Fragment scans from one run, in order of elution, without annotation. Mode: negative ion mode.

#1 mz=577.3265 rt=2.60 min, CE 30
550.3186=100
541.2214=10
490.2972=7
490.2825=2
462.3022=86
460.8458=2
302.9967=1
302.9830=3
284.9810=6
228.9496=2

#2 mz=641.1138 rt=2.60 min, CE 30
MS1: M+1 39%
641.5111=100
641.4862=11
641.2961=33
641.2534=11
641.2007=50
641.1760=44

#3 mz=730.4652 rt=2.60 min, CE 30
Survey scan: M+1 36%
730.4741=100
680.4532=8
311.1949=1
311.1758=2

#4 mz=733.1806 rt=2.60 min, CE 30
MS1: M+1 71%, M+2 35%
730.4752=4
495.2346=1
124.9919=100
122.9743=2

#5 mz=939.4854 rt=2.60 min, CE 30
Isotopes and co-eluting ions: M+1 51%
939.4869=100
673.3502=1
647.3429=3
645.3055=1

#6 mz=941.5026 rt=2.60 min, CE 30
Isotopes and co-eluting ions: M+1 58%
941.5098=100
905.5268=1
655.3304=1
629.3221=1
397.1364=1

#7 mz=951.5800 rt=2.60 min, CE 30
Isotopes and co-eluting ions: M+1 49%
951.5854=100
948.5525=1
941.5151=2
915.6035=2

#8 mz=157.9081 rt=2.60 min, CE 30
111.9164=12
61.9884=100
45.9973=4

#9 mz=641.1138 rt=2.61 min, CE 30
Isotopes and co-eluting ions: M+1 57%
605.1843=21
483.2690=92
462.9811=72
255.2330=100

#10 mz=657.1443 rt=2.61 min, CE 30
657.1490=100
655.0453=2
621.3382=2
621.1860=2
621.1633=2
577.2159=2
577.1791=9
577.1451=6
562.1318=6
547.1705=9
547.1489=5
546.1540=12
545.1512=10
94.9237=1

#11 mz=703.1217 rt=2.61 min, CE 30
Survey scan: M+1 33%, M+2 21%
667.1885=6
667.1525=46
645.1630=23
643.1774=6
643.1487=17
623.1830=22
607.1641=17
591.1351=63
563.1942=5
545.5592=11
544.4339=16
94.9789=42
94.9235=100
92.9274=23

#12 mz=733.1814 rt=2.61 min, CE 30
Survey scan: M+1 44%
731.1381=2
681.4474=4
124.9909=100
79.9563=1

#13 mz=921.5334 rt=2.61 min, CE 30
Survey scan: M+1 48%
921.5316=100
885.5598=2
883.5267=1
397.1296=1

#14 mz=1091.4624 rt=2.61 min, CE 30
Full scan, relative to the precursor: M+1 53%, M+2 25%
1091.4532=100
921.5299=15
921.5077=3
483.2749=8
481.2474=1

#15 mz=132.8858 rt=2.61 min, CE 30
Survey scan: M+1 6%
132.8886=100
97.9325=12

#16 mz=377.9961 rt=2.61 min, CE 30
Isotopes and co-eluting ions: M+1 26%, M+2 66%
243.9810=50
206.9744=20
166.9429=9
159.0183=64
136.9757=86
133.0036=27
129.9929=100
110.9601=53

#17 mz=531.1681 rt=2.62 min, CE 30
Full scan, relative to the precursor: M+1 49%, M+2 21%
531.1679=100
481.3047=7
343.1054=1
256.2497=1
256.2205=2

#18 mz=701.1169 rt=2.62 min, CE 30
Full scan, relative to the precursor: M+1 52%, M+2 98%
665.1472=32
643.1833=5
643.1492=10
641.1493=23
629.1813=10
625.1031=8
625.0820=8
591.1292=18
589.1611=22
576.1264=2
561.1802=10
546.1609=11
531.1572=15
92.9277=100

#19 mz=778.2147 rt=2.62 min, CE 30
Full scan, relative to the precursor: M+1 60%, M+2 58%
742.2427=3
643.1638=100
607.2376=2
607.1864=14
531.1558=3
134.0467=2

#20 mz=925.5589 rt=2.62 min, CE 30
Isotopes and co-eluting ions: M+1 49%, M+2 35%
925.5671=100
922.6010=1
897.5455=1
889.5905=2

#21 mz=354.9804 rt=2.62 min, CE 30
148.8619=100
126.0607=74
113.0538=35
112.0148=35
43.0004=11

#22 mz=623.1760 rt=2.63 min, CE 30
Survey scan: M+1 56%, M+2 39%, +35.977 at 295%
623.1786=100
596.3351=3
587.3192=2
587.2426=1
587.1946=14
585.1915=6
579.2172=4
547.1578=2
520.1907=2
358.9917=2

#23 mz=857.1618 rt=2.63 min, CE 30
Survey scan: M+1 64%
248.9736=100

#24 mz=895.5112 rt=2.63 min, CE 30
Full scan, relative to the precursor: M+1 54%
895.5094=100
859.5535=6
859.2412=3

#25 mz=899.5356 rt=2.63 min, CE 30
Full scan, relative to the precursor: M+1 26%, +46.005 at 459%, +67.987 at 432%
899.5386=100
896.6801=1
863.5750=1
861.5710=2
849.5834=1
651.3563=1

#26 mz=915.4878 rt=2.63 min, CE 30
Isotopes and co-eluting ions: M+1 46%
915.4892=100
899.5325=17
879.4966=10
397.1315=4

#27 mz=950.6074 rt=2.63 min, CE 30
915.5280=62
914.5952=23
890.6082=100
890.5722=23
653.3573=20

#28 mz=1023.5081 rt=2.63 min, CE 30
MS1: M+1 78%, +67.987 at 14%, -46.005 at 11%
1023.5132=100
999.5223=2
987.5496=4
969.5394=3
945.5175=2
713.3518=6
713.3230=1
699.3641=4
415.1516=3
397.1319=2
315.1993=1

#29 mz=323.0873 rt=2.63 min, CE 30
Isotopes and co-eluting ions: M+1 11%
213.0874=16
211.1094=4
206.0446=6
197.0944=12
188.0348=8
183.1160=3
169.0986=11
162.0560=100
160.0423=12
156.0303=3
153.1028=5
147.0329=45
146.8638=6
146.0241=5
144.0470=21
141.1030=5
140.0704=3
135.0963=5
134.0618=15
130.0843=4
120.0480=6
99.0180=3

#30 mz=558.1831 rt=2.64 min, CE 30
522.2927=1
522.2799=8
522.2551=20
522.2325=3
508.3392=100
506.3237=2
283.2595=28
246.0575=2
246.0471=5
232.0702=7
224.0661=2
208.1178=3
156.0650=9
138.9218=2
131.0289=3
124.0466=2

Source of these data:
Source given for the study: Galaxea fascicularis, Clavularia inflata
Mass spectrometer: ABI Sciex 6600 TripleTOF
Method: HILIC, negative mode
Treatment: control (27 °C)
Time: 72 h
Material: whole coral holobiont
Run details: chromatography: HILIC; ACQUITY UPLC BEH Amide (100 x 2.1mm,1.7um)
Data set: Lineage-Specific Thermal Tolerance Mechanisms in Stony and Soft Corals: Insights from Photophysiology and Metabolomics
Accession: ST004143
